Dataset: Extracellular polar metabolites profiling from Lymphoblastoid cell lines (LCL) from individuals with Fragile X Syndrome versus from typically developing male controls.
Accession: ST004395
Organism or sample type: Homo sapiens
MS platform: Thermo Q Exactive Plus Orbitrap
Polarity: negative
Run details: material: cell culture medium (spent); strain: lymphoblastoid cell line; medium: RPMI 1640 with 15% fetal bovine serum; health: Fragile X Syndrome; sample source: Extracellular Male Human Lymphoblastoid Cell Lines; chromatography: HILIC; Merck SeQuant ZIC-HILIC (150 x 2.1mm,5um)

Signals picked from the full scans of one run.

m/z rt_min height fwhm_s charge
270.927 7.27 8.1e4 10 -
176.816 7.27 7.6e4 13 -
268.929 7.27 6.6e4 11 -
222.764 7.27 5.3e4 4 -
357.032 7.27 4.8e4 10 -
231.006 7.27 4.7e4 6 -
146.081 7.27 4.2e4 6 -
111.008 7.29 2.5e5 16 -
99.007 7.29 2.4e5 17 -
199.804 7.29 2.2e5 19 -
159.029 7.29 2.1e5 14 -
215.041 7.29 1.5e5 14 -
118.898 7.29 7.6e4 26 -
156.865 7.29 5.9e4 6 -
257.732 7.29 5.5e4 14 -
449.030 7.29 4.3e4 13 -
487.000 7.29 4.7e4 14 -
172.062 7.31 3.3e5 6 -
177.077 7.31 3.2e5 6 -
125.034 7.31 3.2e5 7 -
187.062 7.31 3.0e5 6 -
144.056 7.31 2.9e5 6 -
173.046 7.31 2.6e5 6 -
149.045 7.31 2.5e5 27 -
214.073 7.31 2.1e5 6 -
216.089 7.31 2.0e5 6 -
146.071 7.31 1.9e5 6 -
160.062 7.31 1.9e5 6 -
245.114 7.31 1.9e5 13 -
185.082 7.31 1.8e5 6 -
164.046 7.31 1.8e5 6 -
166.061 7.31 1.8e5 4 -
183.067 7.31 1.8e5 6 -
83.012 7.31 1.8e5 16 -
158.046 7.31 1.8e5 6 -
294.886 7.31 1.7e5 10 -
123.019 7.31 1.5e5 14 -
228.089 7.31 1.5e5 3 -
108.038 7.31 1.5e5 6 -
297.887 7.31 1.4e5 11 -
182.031 7.31 1.4e5 19 -
178.061 7.31 1.4e5 6 -
134.071 7.31 1.3e5 6 -
114.027 7.31 1.3e5 14 -
174.078 7.31 1.3e5 6 -
205.073 7.31 1.2e5 6 -
147.030 7.31 1.2e5 36 -
167.027 7.31 1.0e5 6 -
119.060 7.31 1.0e5 6 -
164.038 7.31 9.5e4 10 -
167.836 7.31 9.5e4 4 -
162.030 7.31 9.3e4 6 -
218.068 7.31 8.5e4 6 -
153.030 7.31 8.0e4 7 -
139.003 7.31 7.6e4 9 -
124.014 7.31 7.4e4 9 -
231.100 7.31 5.9e4 4 -
298.686 7.31 5.6e4 11 -
238.084 7.31 5.2e4 4 -
253.121 7.31 5.1e4 4 -
302.885 7.31 5.1e4 10 -
239.068 7.31 5.1e4 6 -
268.095 7.31 4.5e4 4 -
259.095 7.31 4.5e4 4 -
234.100 7.31 4.4e4 4 -
296.885 7.32 1.7e5 14 -
292.888 7.32 1.6e5 12 -
300.889 7.32 8.2e4 7 -
298.887 7.34 3.0e5 11 -
236.799 7.34 2.4e5 10 -
295.887 7.34 2.2e5 10 -
234.803 7.34 2.2e5 14 -
141.018 7.34 1.4e5 19 -
152.871 7.34 1.1e5 19 -
162.078 7.34 9.9e4 6 -
297.687 7.34 8.6e4 11 -
299.685 7.34 8.3e4 10 -
238.796 7.34 7.9e4 11 -
123.008 7.34 7.5e4 10 -
108.899 7.34 7.0e4 7 -
144.029 7.34 6.8e4 6 -
116.034 7.34 6.6e4 6 -
304.935 7.34 6.4e4 10 -
296.689 7.34 5.6e4 11 -
269.088 7.34 5.2e4 4 -
300.882 7.34 4.8e4 13 -
253.737 7.34 2.8e5 13 -
344.914 7.34 1.4e5 3 1
231.803 7.34 1.4e5 14 -
251.739 7.34 1.3e5 13 -
248.945 7.36 3.6e5 10 1
290.088 7.36 3.5e5 14 -
136.897 7.36 3.3e5 30 -
168.017 7.36 3.1e5 11 -
134.900 7.36 2.2e5 9 -
228.803 7.36 1.6e5 11 -
183.015 7.36 9.6e4 11 -
134.944 7.36 9.3e4 33 -
235.800 7.36 7.9e4 13 -
328.897 7.36 7.3e4 7 -
105.018 7.36 6.4e4 6 -
302.935 7.36 4.8e4 7 -
284.031 7.36 4.6e4 7 -
246.947 7.37 3.1e5 10 -
341.912 7.37 2.6e5 10 -
255.735 7.37 1.9e5 13 -
238.801 7.37 8.4e4 13 -
211.784 7.39 4.0e5 10 -
339.913 7.39 4.0e5 7 -
336.914 7.39 3.3e5 10 1
136.876 7.39 2.3e5 11 -
102.055 7.39 2.2e5 16 -
252.739 7.39 2.1e5 11 -
254.737 7.39 2.0e5 9 -
344.914 7.39 1.6e5 6 1
471.079 7.39 1.4e5 6 1
255.100 7.39 1.1e5 9 -
250.741 7.39 1.1e5 11 -
256.733 7.39 8.7e4 13 -
353.090 7.39 8.5e4 9 1
306.936 7.39 8.3e4 10 -
277.074 7.39 6.7e4 13 -
254.883 7.39 6.5e4 4 -
322.898 7.39 6.1e4 10 -
343.910 7.39 5.2e4 10 -
300.937 7.39 4.9e4 11 -
352.094 7.39 4.8e4 4 -
361.960 7.39 4.5e4 7 -
326.896 7.39 4.4e4 10 -
303.936 7.39 5.0e4 11 -
212.782 7.41 2.3e5 10 -
197.022 7.41 2.0e5 14 -
362.956 7.41 1.3e5 7 1
157.862 7.41 1.1e5 10 -
195.905 7.41 1.0e5 19 -
234.797 7.41 8.8e4 9 -
134.843 7.41 7.3e4 24 -
205.052 7.41 7.0e4 11 -
126.899 7.41 6.3e4 6 -
305.937 7.41 5.4e4 7 -
293.010 7.41 4.4e4 9 -
330.862 7.41 4.3e4 11 -
282.034 7.41 3.4e5 9 -
470.083 7.41 5.7e4 9 -
325.897 7.41 4.3e4 11 -
361.008 7.43 2.7e5 7 1
225.089 7.43 2.4e5 4 -
89.013 7.43 1.6e5 4 -
318.010 7.43 1.5e5 9 -
368.124 7.43 1.3e5 8 -
236.963 7.43 1.3e5 4 -
133.059 7.43 1.2e5 11 -
229.084 7.43 9.2e4 4 -
232.798 7.43 8.8e4 7 -
251.105 7.43 7.9e4 19 -
177.040 7.43 6.5e4 6 -
278.116 7.43 6.2e4 4 -
256.095 7.43 5.5e4 4 -
285.111 7.43 5.5e4 4 -
231.088 7.43 5.4e4 4 -
227.070 7.43 5.2e4 9 -
229.072 7.43 5.2e4 4 -
240.100 7.43 5.1e4 7 -
288.993 7.43 5.1e4 17 -
238.073 7.43 5.0e4 4 -
265.121 7.43 5.0e4 4 -
312.751 7.43 4.5e4 13 -
259.095 7.43 4.5e4 7 -
239.003 7.43 4.5e4 7 -
473.095 7.44 5.1e4 9 1
93.008 7.46 3.6e5 6 -
182.824 7.46 3.2e5 11 -
260.998 7.46 2.4e5 12 1
180.826 7.46 2.1e5 13 -
169.831 7.46 2.1e5 26 -
174.838 7.46 2.1e5 16 -
210.931 7.46 2.0e5 19 -
184.822 7.46 1.8e5 13 -
190.073 7.46 1.6e5 13 -
138.030 7.46 1.4e5 16 -
172.841 7.46 1.4e5 16 -
238.961 7.46 1.2e5 9 -
172.957 7.46 1.1e5 13 -
204.088 7.46 1.0e5 13 -
360.011 7.46 9.1e4 7 -
325.095 7.46 6.9e4 8 -
290.991 7.46 6.7e4 4 -
273.111 7.46 4.4e4 4 -
293.055 7.46 4.8e4 10 -
97.003 7.48 3.4e5 16 -
110.035 7.48 3.1e5 6 -
193.013 7.48 3.0e5 14 -
182.856 7.48 2.3e5 20 -
134.882 7.48 2.1e5 7 -
152.046 7.48 1.7e5 6 -
94.003 7.48 1.6e5 6 -
160.841 7.48 1.6e5 26 -
113.034 7.48 1.3e5 6 -
195.010 7.48 1.1e5 14 -
154.061 7.48 1.1e5 12 -
